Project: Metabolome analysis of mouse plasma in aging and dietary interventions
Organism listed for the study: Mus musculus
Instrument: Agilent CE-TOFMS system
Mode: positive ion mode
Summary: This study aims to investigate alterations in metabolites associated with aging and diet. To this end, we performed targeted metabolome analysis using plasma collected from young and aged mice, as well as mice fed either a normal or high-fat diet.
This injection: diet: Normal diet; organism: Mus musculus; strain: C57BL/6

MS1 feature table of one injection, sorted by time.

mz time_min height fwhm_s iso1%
93.019 25.56 7.5e3 1789 -
183.211 25.56 2.8e3 71 -
153.030 25.57 6.3e3 10 -
93.049 25.57 2.8e3 11 -
68.023 25.59 4.2e3 9 -
67.346 25.59 2.8e3 9 -
67.162 25.64 3.4e3 5 -
66.348 25.65 6.6e3 5 -
151.095 25.68 4.3e3 54 -
165.059 25.68 4.1e3 5 -
153.030 25.69 6.4e3 5 -
66.253 25.71 7.7e3 5 -
66.747 25.71 4.1e3 5 -
66.281 25.74 7.4e3 6 -
66.578 25.74 4.7e3 3 -
69.000 25.75 5.5e3 7 -
153.035 25.77 5.9e3 9 -
135.022 25.78 2.7e3 5 -
97.216 25.79 2.6e3 14 -
66.352 25.83 6.6e3 9 -
66.926 25.84 3.3e3 7 -
87.080 25.84 2.8e3 18 -
135.027 25.85 2.8e3 7 -
165.063 25.86 4.3e3 12 -
67.030 25.86 3.2e3 5 -
153.031 25.92 6.7e3 4 -
66.719 25.94 4.1e3 6 -
107.072 25.94 4.0e3 51 -
97.171 25.96 5.9e3 92 -
97.202 25.96 3.9e3 5 -
83.149 25.96 3.3e3 33 -
93.049 25.96 2.9e3 9 -
385.291 25.97 2.8e3 11 -
151.045 25.98 1.2e4 1251 -
134.997 25.98 7.0e3 59 -
162.990 25.98 5.1e3 19 -
84.962 25.99 3.5e3 173 -
65.856 26.01 1.2e4 5 -
93.052 26.03 2.6e3 5 -
311.254 26.04 4.7e3 9 -
67.247 26.04 2.9e3 5 -
55.037 26.06 1.1e4 5 -
66.493 26.07 5.4e3 7 -
69.000 26.08 5.1e3 23 -
66.160 26.09 1.3e4 9 -
116.986 26.09 4.7e3 7 -
311.260 26.09 4.0e3 4 -
425.219 26.11 7.1e3 123 -
67.025 26.11 3.4e3 7 -
66.024 26.12 9.0e3 6 -
66.516 26.12 5.2e3 7 -
64.980 26.13 2.8e3 8 -
68.023 26.14 4.1e3 13 -
385.291 26.14 2.7e3 59 -
55.037 26.17 1.1e4 5 -
107.072 26.18 3.5e3 7 -
182.038 26.18 2.8e3 13 -
297.245 26.18 2.6e3 11 -
311.254 26.19 5.2e3 151 -
66.912 26.19 3.4e3 7 -
116.996 26.21 4.9e3 11 -
164.991 26.21 2.6e3 5 -
93.052 26.23 2.9e3 45 -
297.239 26.23 2.7e3 5 -
135.027 26.25 2.7e3 13 -
66.366 26.26 6.3e3 5 -
182.033 26.26 3.1e3 21 -
87.081 26.26 2.8e3 15 -
55.037 26.29 1.1e4 20 -
66.024 26.32 8.8e3 14 -
151.089 26.33 4.0e3 5 -
66.789 26.33 3.7e3 4 -
66.253 26.35 7.9e3 9 -
66.907 26.35 3.4e3 7 -
66.643 26.36 4.5e3 7 -
425.219 26.38 6.7e3 11 -
116.996 26.38 5.6e3 8 -
66.559 26.38 4.9e3 9 -
66.728 26.38 4.0e3 5 -
197.229 26.38 2.6e3 248 -
64.017 26.39 3.8e3 31 -
66.385 26.42 6.3e3 8 -
68.998 26.42 5.6e3 71 -
55.037 26.43 1.1e4 20 -
66.277 26.44 7.2e3 7 -
153.030 26.46 7.2e3 47 -
66.230 26.47 8.2e3 14 -
151.095 26.48 4.1e3 12 -
134.997 26.49 7.1e3 44 -
162.991 26.49 5.5e3 99 -
165.063 26.49 5.1e3 87 -
66.253 26.54 7.5e3 4 -
425.219 26.56 7.1e3 29 23
135.027 26.56 2.8e3 9 -
65.953 26.58 9.5e3 6 -
65.930 26.59 9.7e3 6 -
66.413 26.62 5.8e3 3 -
151.089 26.62 4.3e3 3 -
66.865 26.62 3.5e3 7 -
65.822 26.64 1.2e4 7 -
